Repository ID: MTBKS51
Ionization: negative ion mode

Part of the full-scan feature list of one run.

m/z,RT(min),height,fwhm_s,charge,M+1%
328.048,1.23,1.3e1,4,-,-
571.997,1.24,4.5e1,5,-,-
183.010,1.24,2.0e1,6,-,-
345.025,1.24,1.6e1,3,-,-
261.069,1.25,2.1e1,6,-,-
330.032,1.25,1.1e1,4,-,-
102.950,1.26,8.1e0,4,-,-
458.959,1.27,2.2e1,6,-,-
703.053,1.28,4.9e1,5,-,-
758.006,1.28,2.4e1,3,-,-
163.056,1.29,1.0e1,4,-,-
528.004,1.29,1.3e1,5,-,-
290.974,1.30,8.1e0,4,-,-
697.074,1.31,8.5e0,5,-,-
354.065,1.31,7.0e0,5,-,-
605.175,1.32,2.0e1,2,-,-
473.932,1.32,9.1e0,3,-,-
341.110,1.33,2.2e1,3,-,-
288.063,1.34,1.5e1,4,-,-
890.926,1.34,1.5e1,4,-,-
772.960,1.34,2.6e1,4,-,-
441.982,1.34,1.3e1,5,-,-
891.159,1.35,3.3e1,7,-,-
606.872,1.35,1.5e1,6,-,-
363.013,1.35,1.3e1,4,-,-
390.038,1.35,1.2e1,5,-,-
160.838,1.35,6.1e0,4,-,-
1151.990,1.36,4.4e1,7,-,-
436.031,1.36,3.9e1,7,-,-
410.935,1.36,2.2e1,6,-,-
1114.049,1.36,1.8e1,6,-,-
168.890,1.36,1.4e1,4,-,-
1132.003,1.37,3.7e1,6,-,-
638.094,1.37,1.8e1,5,-,-
278.064,1.37,1.1e1,4,-,-
734.053,1.37,1.0e1,5,-,-
1131.010,1.38,2.9e1,4,-,-
345.908,1.38,2.4e1,11,-,-
167.021,1.38,1.7e1,4,-,-
210.900,1.38,7.1e0,7,-,-
